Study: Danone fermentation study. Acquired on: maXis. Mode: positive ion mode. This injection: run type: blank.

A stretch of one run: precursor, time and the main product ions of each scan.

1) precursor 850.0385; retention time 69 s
[319.9388, 6%]
[333.9739, 4%]
[429.7558, 4%]
[523.9431, 5%]
[543.9589, 7%]
[563.9558, 10%]
[675.9841, 6%]
[807.9979, 100%]
[809.0049, 22%]
[850.0368, 27%]

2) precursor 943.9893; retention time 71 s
[135.0713, 7%]
[181.0489, 9%]
[261.1009, 6%]
[337.1098, 5%]
[338.0821, 4%]
[338.1145, 5%]
[347.1135, 5%]
[389.0580, 6%]
[409.0072, 7%]
[426.6951, 8%]
[440.9689, 11%]
[476.6977, 6%]
[498.6912, 9%]
[499.8987, 6%]
[555.1130, 6%]
[578.8214, 5%]
[597.0411, 8%]
[640.3422, 9%]
[649.9271, 6%]
[661.7267, 7%]
[691.7094, 6%]
[691.9155, 6%]
[697.0730, 6%]
[743.0233, 6%]
[753.2404, 5%]
[782.7784, 5%]
[801.3320, 6%]
[809.7398, 5%]
[821.8909, 6%]
[830.0095, 6%]
[861.3556, 5%]
[875.3776, 6%]
[898.5023, 9%]
[910.1332, 13%]
[941.9591, 4%]
[943.9936, 100%]

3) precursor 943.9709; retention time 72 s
[148.9827, 32%]
[337.1028, 98%]
[352.4281, 36%]
[373.8013, 41%]
[377.0359, 51%]
[382.7944, 41%]
[403.0638, 38%]
[410.8284, 38%]
[432.9764, 43%]
[448.7871, 40%]
[451.4959, 32%]
[464.8831, 43%]
[483.0713, 34%]
[532.7896, 30%]
[545.8559, 41%]
[553.9430, 34%]
[570.6847, 38%]
[578.0324, 34%]
[580.9050, 40%]
[598.6883, 40%]
[608.6238, 34%]
[623.3456, 43%]
[627.1092, 47%]
[645.3319, 41%]
[709.8275, 32%]
[715.0395, 53%]
[716.9451, 53%]
[748.7512, 43%]
[756.9877, 41%]
[781.8076, 36%]
[829.2859, 100%]
[842.9683, 34%]
[867.1235, 58%]
[922.0591, 40%]
[940.9905, 45%]
[941.4895, 32%]

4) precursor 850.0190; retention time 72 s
[397.3669, 5%]
[583.9794, 5%]
[670.5630, 5%]
[675.9805, 11%]
[807.8196, 5%]
[808.0045, 100%]
[809.0124, 9%]

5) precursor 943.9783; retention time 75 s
[105.0327, 9%]
[280.8990, 6%]
[301.9199, 6%]
[337.1060, 12%]
[364.8552, 6%]
[412.0090, 10%]
[417.2284, 6%]
[429.9533, 8%]
[434.0897, 7%]
[473.9426, 11%]
[489.2997, 9%]
[527.2496, 5%]
[560.8528, 7%]
[606.6681, 5%]
[622.2597, 7%]
[624.0097, 5%]
[647.8022, 9%]
[668.7049, 6%]
[678.9330, 6%]
[688.2634, 11%]
[692.0276, 9%]
[693.0660, 7%]
[758.9503, 6%]
[787.9764, 8%]
[790.9042, 5%]
[857.3239, 7%]
[862.6401, 6%]
[940.9921, 8%]
[943.9869, 100%]

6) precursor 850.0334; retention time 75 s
[246.9236, 4%]
[299.9226, 4%]
[409.9755, 4%]
[431.9431, 7%]
[543.9565, 10%]
[563.9638, 8%]
[675.9756, 8%]
[807.9998, 100%]
[808.9975, 16%]

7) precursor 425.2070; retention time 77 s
[149.0640, 10%]
[175.0205, 5%]
[180.9853, 7%]
[237.0099, 4%]
[250.0533, 6%]
[250.9295, 4%]
[273.7874, 5%]
[291.0630, 11%]
[293.1128, 4%]
[306.8641, 5%]
[311.1183, 6%]
[313.2133, 4%]
[317.1798, 4%]
[331.2259, 10%]
[332.2020, 4%]
[355.0012, 10%]
[365.1307, 6%]
[365.1936, 5%]
[377.2208, 5%]
[379.9914, 4%]
[385.4188, 6%]
[405.0999, 6%]
[408.0425, 7%]
[419.0858, 4%]
[423.2511, 7%]
[423.3592, 4%]
[425.2130, 100%]

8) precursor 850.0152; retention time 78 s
[153.9873, 5%]
[245.9422, 5%]
[471.9587, 5%]
[543.9652, 4%]
[675.9816, 9%]
[676.9863, 4%]
[693.9879, 6%]
[807.8843, 4%]
[807.9990, 100%]
[809.0203, 12%]

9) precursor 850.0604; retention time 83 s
[245.9339, 4%]
[248.9233, 5%]
[431.9520, 8%]
[543.9583, 10%]
[675.9847, 13%]
[807.9041, 6%]
[808.0010, 100%]
[809.0034, 17%]

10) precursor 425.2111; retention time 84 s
[110.0784, 6%]
[149.0612, 8%]
[153.1666, 11%]
[162.9846, 6%]
[177.1278, 7%]
[180.9848, 5%]
[190.0020, 9%]
[221.9940, 6%]
[252.9850, 5%]
[275.0756, 7%]
[281.1240, 8%]
[292.0043, 12%]
[331.2238, 11%]
[339.3626, 6%]
[341.0699, 8%]
[352.3708, 4%]
[365.1333, 6%]
[376.9105, 6%]
[378.2235, 5%]
[399.0793, 7%]
[415.9276, 4%]
[423.3334, 4%]
[425.2104, 100%]

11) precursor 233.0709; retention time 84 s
[75.0419, 15%]
[105.0321, 100%]
[119.0855, 18%]
[144.9958, 17%]
[148.9949, 30%]
[154.9424, 18%]
[176.0644, 22%]
[200.0613, 15%]
[215.0220, 63%]
[218.0668, 23%]
[229.0323, 20%]

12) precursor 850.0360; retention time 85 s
[175.9967, 5%]
[523.9529, 5%]
[675.9862, 9%]
[676.9852, 5%]
[733.6740, 5%]
[807.9998, 100%]
[808.9993, 19%]

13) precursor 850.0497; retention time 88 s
[107.9760, 4%]
[245.9400, 6%]
[299.9216, 5%]
[319.9432, 4%]
[320.9096, 4%]
[431.9456, 6%]
[517.9148, 4%]
[563.9763, 9%]
[655.9684, 10%]
[675.9821, 10%]
[695.9722, 5%]
[807.9988, 100%]
[809.0052, 21%]
[810.0035, 7%]
[850.0508, 26%]

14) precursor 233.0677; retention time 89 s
[83.9753, 25%]
[105.0351, 100%]
[130.0890, 26%]
[130.9986, 16%]
[132.0664, 30%]
[136.0067, 23%]
[143.0381, 18%]
[145.0208, 21%]
[167.9518, 29%]
[170.9451, 20%]
[171.1398, 21%]
[198.0168, 23%]
[205.0441, 15%]
[207.0496, 16%]
[208.8722, 18%]
[209.0713, 19%]
[215.0197, 60%]
[218.0715, 25%]
[221.0768, 19%]
[226.0605, 18%]

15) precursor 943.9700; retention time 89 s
[302.0323, 63%]
[337.1114, 57%]
[358.8381, 46%]
[359.9687, 74%]
[426.2323, 54%]
[434.7073, 60%]
[464.8364, 51%]
[486.8867, 63%]
[507.7744, 100%]
[530.4038, 74%]
[530.7851, 66%]
[544.7762, 49%]
[546.7472, 57%]
[609.7844, 83%]
[630.9360, 54%]
[702.0646, 51%]
[757.9505, 46%]
[768.7552, 54%]
[808.2715, 49%]
[822.0111, 83%]
[859.5010, 49%]
[924.9643, 69%]
[941.4802, 54%]

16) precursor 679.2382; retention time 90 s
[197.0095, 5%]
[337.1050, 55%]
[338.1160, 8%]
[365.1369, 100%]
[366.0743, 5%]
[366.1373, 30%]
[367.1399, 7%]
[520.0758, 5%]
[597.9503, 9%]

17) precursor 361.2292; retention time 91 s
[97.1073, 7%]
[105.0333, 13%]
[138.0928, 4%]
[163.0484, 5%]
[163.0757, 100%]
[164.0802, 17%]
[258.8830, 4%]
[282.8441, 4%]

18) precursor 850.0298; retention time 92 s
[543.9536, 5%]
[563.9680, 4%]
[675.9944, 11%]
[808.0009, 100%]
[809.0099, 17%]
[850.0424, 24%]

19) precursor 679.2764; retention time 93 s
[337.1053, 53%]
[338.1094, 9%]
[365.1361, 100%]
[366.1365, 18%]

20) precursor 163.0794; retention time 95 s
[77.0417, 10%]
[105.0356, 41%]
[105.0953, 5%]
[106.0379, 12%]
[106.8590, 6%]
[117.0335, 9%]
[118.0680, 8%]
[128.0065, 10%]
[131.0727, 10%]
[137.0589, 8%]
[138.0466, 7%]
[141.9808, 5%]
[145.0190, 7%]
[149.0280, 9%]
[159.9734, 10%]
[163.0762, 100%]

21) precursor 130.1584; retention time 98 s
[83.0866, 7%]
[84.0875, 7%]
[84.9591, 8%]
[87.0425, 7%]
[88.9443, 6%]
[102.9717, 8%]
[111.0255, 10%]
[113.0646, 12%]
[130.1606, 100%]

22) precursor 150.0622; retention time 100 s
[89.0512, 12%]
[105.0339, 100%]
[126.9927, 9%]
[132.0020, 16%]
[147.0592, 10%]
[148.0316, 6%]
[150.0623, 83%]

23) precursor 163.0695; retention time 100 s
[105.0331, 100%]
[106.0355, 35%]
[116.9779, 16%]
[117.9812, 15%]
[118.0411, 14%]
[127.9778, 11%]
[153.9531, 14%]

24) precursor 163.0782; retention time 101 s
[84.9599, 7%]
[91.0545, 5%]
[105.0342, 100%]
[117.9769, 16%]
[135.1140, 7%]

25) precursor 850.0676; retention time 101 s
[256.9675, 5%]
[299.9193, 6%]
[655.9734, 6%]
[675.9667, 14%]
[693.9895, 4%]
[808.0023, 100%]
[809.0056, 14%]
[809.9970, 6%]

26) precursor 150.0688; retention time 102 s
[105.0323, 100%]
[122.0225, 5%]
[125.0109, 7%]
[132.0074, 8%]
[132.0439, 6%]
[132.9494, 6%]
[133.0974, 5%]

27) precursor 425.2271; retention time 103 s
[115.1060, 41%]
[163.0758, 100%]
[174.0031, 30%]
[179.1753, 42%]
[190.0402, 24%]
[197.0124, 27%]
[207.0652, 27%]
[211.0280, 26%]
[277.0248, 33%]
[281.1362, 32%]
[283.1763, 58%]
[288.9262, 38%]
[295.1853, 32%]
[312.3300, 24%]
[313.7391, 29%]
[329.0869, 29%]
[357.0640, 50%]
[365.1357, 38%]
[365.1919, 44%]
[369.1579, 24%]
[401.2192, 24%]
[413.8171, 48%]
[423.2611, 29%]

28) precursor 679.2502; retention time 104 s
[164.0787, 5%]
[251.0464, 5%]
[337.1049, 64%]
[338.1096, 20%]
[365.1369, 100%]
[366.1420, 40%]
[366.1988, 5%]
[484.9072, 4%]
[597.9075, 5%]
[621.0802, 4%]
[637.5555, 5%]
[658.9715, 5%]

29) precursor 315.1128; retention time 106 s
[105.0348, 11%]
[149.0604, 100%]
[150.0635, 12%]

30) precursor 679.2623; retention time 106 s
[319.8521, 4%]
[337.1089, 36%]
[338.1122, 14%]
[365.1366, 100%]
[366.1359, 20%]
[623.0443, 5%]

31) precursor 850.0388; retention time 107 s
[245.9348, 8%]
[431.9445, 5%]
[563.9689, 5%]
[675.9775, 8%]
[807.9281, 10%]
[807.9996, 100%]
[809.0098, 10%]
[850.0470, 18%]

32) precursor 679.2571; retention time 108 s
[149.0574, 5%]
[337.1050, 55%]
[338.1007, 10%]
[365.0567, 4%]
[365.1366, 100%]
[366.1362, 25%]

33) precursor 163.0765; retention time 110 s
[96.9955, 7%]
[105.0325, 77%]
[105.0502, 10%]
[106.0498, 10%]
[119.0457, 4%]
[163.0772, 100%]

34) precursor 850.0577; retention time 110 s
[245.9403, 5%]
[319.9338, 6%]
[675.9792, 8%]
[807.9985, 100%]
[809.0026, 15%]

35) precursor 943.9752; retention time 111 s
[129.0483, 36%]
[250.9265, 43%]
[337.1109, 100%]
[338.0505, 40%]
[365.1173, 29%]
[370.8205, 28%]
[380.9256, 41%]
[408.0631, 47%]
[433.3233, 38%]
[445.1720, 40%]
[472.8831, 50%]
[492.3240, 43%]
[498.8218, 41%]
[501.0988, 33%]
[530.9534, 36%]
[539.8893, 45%]
[544.9318, 36%]
[578.7036, 38%]
[634.2992, 47%]
[642.2567, 45%]
[659.7307, 38%]
[665.9067, 38%]
[666.8237, 34%]
[671.9507, 33%]
[694.9957, 40%]
[700.9121, 72%]
[753.3721, 40%]
[778.9254, 34%]
[820.1236, 29%]
[922.0234, 57%]

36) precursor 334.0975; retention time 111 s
[105.0315, 5%]
[149.0605, 100%]
[150.0650, 11%]
[334.0975, 9%]

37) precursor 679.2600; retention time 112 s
[337.1071, 48%]
[338.1086, 17%]
[365.1363, 100%]
[366.1402, 26%]
[367.1353, 4%]
[597.9440, 5%]

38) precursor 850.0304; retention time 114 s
[471.9589, 5%]
[563.9631, 7%]
[675.9857, 12%]
[808.0014, 100%]
[808.9960, 15%]
[850.0431, 25%]

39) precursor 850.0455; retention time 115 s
[245.9388, 5%]
[299.9256, 6%]
[675.9840, 7%]
[808.0020, 100%]
[809.0044, 9%]
[850.0487, 31%]

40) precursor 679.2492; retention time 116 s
[149.0618, 5%]
[337.1046, 58%]
[338.1092, 12%]
[339.1032, 6%]
[365.1372, 100%]
[366.1400, 28%]
[533.4573, 5%]
[580.6139, 5%]
[597.9526, 9%]
[637.5309, 5%]
